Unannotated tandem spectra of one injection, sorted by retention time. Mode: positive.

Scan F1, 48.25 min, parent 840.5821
183.929|1229
258.005|8642
324.345|1362
544.505|5185
570.399|6772
583.597|9999
655.672|1731
739.715|2237
808.682|2558
822.618|3225

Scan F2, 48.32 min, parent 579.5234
135.061|1238
239.214|5188
240.223|4265
247.225|2303
248.229|2199
265.257|9817
266.232|9999
321.327|2600
322.288|3775
504.585|3195

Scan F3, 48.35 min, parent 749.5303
184.024|3366
339.356|604
388.349|1738
389.478|1658
493.547|496
577.656|9999
651.761|1255
690.740|913
691.585|476
731.667|3183

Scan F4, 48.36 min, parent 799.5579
183.985|9755
184.979|1278
613.574|1286
614.605|9999
617.626|787
739.633|994
740.555|1322
741.607|2116
781.784|2976
782.740|767

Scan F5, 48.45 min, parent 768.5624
184.026|9481
185.059|864
310.308|2405
361.311|8529
408.294|2162
500.505|584
579.677|525
627.657|9999
644.730|652
750.675|2032

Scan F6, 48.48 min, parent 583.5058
203.112|904
267.172|933
269.200|2037
277.321|743
279.248|9999
285.183|2136
491.531|2494
509.549|1632
547.571|821
565.568|4650

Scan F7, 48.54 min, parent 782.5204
184.034|9999
185.013|1484
186.020|488
509.724|502
583.671|3049
641.750|461
681.576|563
764.741|626

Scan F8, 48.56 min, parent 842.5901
184.045|5107
545.494|4401
546.449|2954
571.559|4250
572.630|3408
585.632|5839
659.595|3442
783.654|6049
810.772|5659
824.783|9999

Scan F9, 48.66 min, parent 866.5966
258.075|8305
307.294|642
570.447|718
577.683|885
609.600|9999
725.675|710
765.668|2561
808.673|1499
834.779|1128
848.827|2086

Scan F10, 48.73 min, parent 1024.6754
264.289|337
502.669|358
520.612|5854
538.630|684
682.694|792
700.840|654
844.810|1168
862.201|544
862.839|1115
1006.871|9999

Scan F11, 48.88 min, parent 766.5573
184.039|5698
341.389|898
375.333|4077
392.411|1199
498.379|640
543.732|533
577.656|896
624.808|422
625.699|9999
748.737|2153

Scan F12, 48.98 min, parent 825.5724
183.988|9999
578.601|3449
628.690|2641
629.693|1782
630.757|9364
640.742|6782
652.774|1255
653.667|2568
767.773|1731
807.746|5136

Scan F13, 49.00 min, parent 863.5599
584.787|875
603.627|9999
651.604|909
652.720|3015
678.077|1277
678.723|7104
732.667|1628
765.640|880
805.728|1248
845.756|1647

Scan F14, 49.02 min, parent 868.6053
184.102|567
258.132|1456
259.085|649
609.705|515
610.699|1233
611.721|2240
651.645|9999
767.761|612
810.808|853
850.702|1042

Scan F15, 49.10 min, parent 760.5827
183.992|5434
504.386|600
522.395|9999
619.612|1471
742.728|497

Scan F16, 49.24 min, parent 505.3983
351.424|638
375.458|1262
459.443|1933
469.765|1219
471.576|886
473.483|901
486.750|1474
487.535|9999
488.450|2629
496.995|932

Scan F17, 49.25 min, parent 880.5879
124.999|337
184.073|9999
185.077|987
341.303|1279
627.533|1297

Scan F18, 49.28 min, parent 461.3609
85.070|2934
99.064|3547
141.083|6562
149.006|1134
155.130|5659
289.146|9999
303.188|9286
307.235|2751
321.237|1551
429.522|1046

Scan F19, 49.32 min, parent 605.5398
263.255|9094
264.266|8604
265.270|4450
267.273|4415
268.288|4333
319.336|6624
320.338|9999
321.368|3347
530.643|4783
531.748|3328

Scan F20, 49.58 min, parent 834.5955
183.990|6464
185.066|2344
258.179|1494
577.693|2267
649.655|9999
693.731|4277
747.667|2145
752.776|1578
791.593|3503
816.724|4006

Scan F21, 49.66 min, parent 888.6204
341.356|689
627.658|1987
628.720|9999
703.662|4724
705.504|521
756.702|1018
757.654|5043
829.591|390
830.680|8119
870.823|534

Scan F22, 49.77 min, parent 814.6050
184.092|434
603.752|504
627.628|1201
628.690|1878
629.647|9999
671.679|413
672.635|1050
673.637|5912
716.640|741
756.770|1822

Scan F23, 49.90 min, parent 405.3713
138.961|4309
195.111|4655
209.205|3989
223.111|4619
265.240|5107
279.212|5283
321.369|4558
335.321|4729
349.321|4616
387.402|9999

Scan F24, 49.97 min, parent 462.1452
147.066|611
149.045|2849
223.065|498
224.063|421
325.988|435
341.017|3486
342.018|9643
359.029|3193
360.029|9999
430.088|3159

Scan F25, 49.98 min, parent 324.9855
123.033|2151
137.062|4860
238.258|1998
265.187|1827
267.251|2553
269.257|2126
279.233|3647
283.096|6376
289.319|9999
306.381|7338

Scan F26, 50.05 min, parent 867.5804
184.126|3994
653.791|4106
681.769|3200
682.902|4243
736.814|3862
780.680|3176
807.680|8603
809.609|9999
831.854|6201
849.948|8944

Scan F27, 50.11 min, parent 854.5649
184.043|9999
568.479|315
670.639|711
671.613|1655
756.778|416
794.647|2071
795.625|9042
836.691|389

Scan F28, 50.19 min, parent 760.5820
183.968|9999
184.973|1098
185.969|829
522.502|301
619.562|1076
742.750|405

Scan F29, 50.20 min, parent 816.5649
184.033|2312
520.504|2477
546.496|4741
629.646|3733
630.700|2859
631.685|9999
718.601|2457
757.714|2118
784.741|1589
798.687|1689

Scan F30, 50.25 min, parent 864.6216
184.029|1372
521.658|393
522.706|782
568.425|511
653.676|1104
678.958|619
679.689|9999
805.691|441
806.695|6708
846.736|3371

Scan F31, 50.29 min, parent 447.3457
99.073|1786
141.062|7226
148.953|869
289.150|8354
307.229|3579
343.100|473
405.449|2549
429.484|866
430.359|445
431.164|9999

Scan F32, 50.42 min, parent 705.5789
125.000|323
184.073|9999
185.077|2639
186.077|1024

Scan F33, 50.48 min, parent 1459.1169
703.764|5390
756.748|8881
770.769|898
939.806|9999

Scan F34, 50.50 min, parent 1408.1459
686.770|350
703.808|9491
704.750|9999
705.718|2289
718.752|345
886.804|5102
887.789|7397
888.779|1913

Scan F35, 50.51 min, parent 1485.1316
703.741|5014
704.723|673
780.766|622
781.829|1254
782.767|8959
796.749|936
963.866|563
965.027|1931
965.833|9999

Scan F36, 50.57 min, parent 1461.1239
703.711|3440
704.701|5205
705.705|2370
756.705|4157
757.719|8588
758.697|4836
771.721|901
939.737|3828
940.773|9999
941.758|7094

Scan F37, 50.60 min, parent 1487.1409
703.765|3139
704.738|4538
705.746|2163
782.752|5478
783.753|9135
784.746|5082
797.766|815
965.788|4563
966.835|9999
967.830|7133

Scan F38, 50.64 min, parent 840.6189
653.647|1081
654.733|1880
655.672|9999
782.668|636

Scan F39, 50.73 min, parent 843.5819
477.461|2013
572.588|3156
656.831|2571
658.725|2342
661.677|9999
701.561|2174
784.803|4287
785.655|9223
825.833|1999
826.717|2250

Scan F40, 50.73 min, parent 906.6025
104.107|2966
184.073|1931
308.003|3542
308.066|9203
443.257|1104
502.329|9999
566.242|1098
626.256|1227
787.416|825
846.479|1222

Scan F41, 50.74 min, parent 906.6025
308.142|3435
502.466|3784
503.545|1192
504.500|490
599.651|665
626.464|3108
627.562|724
846.703|9999
847.946|1399
874.566|522

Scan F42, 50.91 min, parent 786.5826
125.000|374
184.073|9999
185.077|3398
186.077|3022
187.081|562

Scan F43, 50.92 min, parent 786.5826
184.026|9999
185.017|3432
186.035|2700
187.035|413
645.723|340
666.704|304
726.629|1667
727.651|1496
743.657|365

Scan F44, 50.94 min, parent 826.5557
184.027|646
341.388|347
527.443|423
528.421|430
627.682|9999
641.706|1643
766.706|649
767.600|471
808.800|1031

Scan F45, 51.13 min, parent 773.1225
184.008|9999
194.976|1617
386.351|2412
387.382|1153
388.401|1037
578.677|1361
600.708|1610
631.699|1108
675.693|1328
754.823|1159

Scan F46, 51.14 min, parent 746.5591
184.015|9999
184.998|1836
185.977|486
621.655|912
622.617|1134

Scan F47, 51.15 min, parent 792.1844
184.073|9999
185.077|1438

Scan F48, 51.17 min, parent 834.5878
183.996|9999
185.032|2245
186.015|704
207.974|597
627.631|918
649.655|3286
736.758|426
747.598|1251

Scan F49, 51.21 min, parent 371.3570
162.119|4523
216.172|4541
234.215|4992
244.196|9999
245.227|4499
258.250|4819
259.275|4431
260.242|6469
274.273|4885
288.287|5327

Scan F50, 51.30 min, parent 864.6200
125.000|387
184.073|9999
266.063|593
502.329|3901
526.315|573
584.321|561
599.503|389
679.565|1378
681.382|570
804.539|898

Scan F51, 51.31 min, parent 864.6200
184.030|358
502.370|2008
568.431|311
584.388|649
623.599|435
653.633|769
679.632|9999
804.640|1736
805.583|466
806.663|2380

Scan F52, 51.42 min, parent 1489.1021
706.677|8085
707.661|5634
720.698|906
721.769|842
744.693|1442
745.697|922
782.735|9999
783.713|8227
796.719|1240
797.746|1104

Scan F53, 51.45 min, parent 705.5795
184.073|9999
185.077|2573
186.077|1175

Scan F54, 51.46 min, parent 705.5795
184.018|9999
185.027|2676
186.046|1048
687.708|1227

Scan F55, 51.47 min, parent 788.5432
184.025|1168
603.633|9999
647.630|1854

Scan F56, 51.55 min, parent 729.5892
183.996|9999
546.586|726
669.578|1252
670.579|3818
711.681|1348

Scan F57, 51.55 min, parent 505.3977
184.073|9999
185.077|2103
227.972|1040
286.266|1134
298.146|1016
360.705|1072
446.271|1305

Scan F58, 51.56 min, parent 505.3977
184.134|3457
185.154|907
281.273|2320
369.662|992
445.448|2895
447.460|1186
469.675|906
487.588|9999
488.575|4196
497.449|848

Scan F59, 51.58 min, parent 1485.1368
703.711|4753
717.803|318
782.731|9428
796.725|901
965.773|9999

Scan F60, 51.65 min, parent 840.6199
184.081|724
544.467|2107
653.726|788
654.659|1045
655.672|9999
699.722|355
782.767|3672
808.719|853

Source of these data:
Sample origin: Papio anubis
Instrument: LTQ Orbitrap Velos (Thermo Scientific)
Preparation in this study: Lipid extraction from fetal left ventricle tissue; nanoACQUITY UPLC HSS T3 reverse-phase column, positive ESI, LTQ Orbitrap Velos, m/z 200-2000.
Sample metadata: material: fetal cardiac tissue
Dataset: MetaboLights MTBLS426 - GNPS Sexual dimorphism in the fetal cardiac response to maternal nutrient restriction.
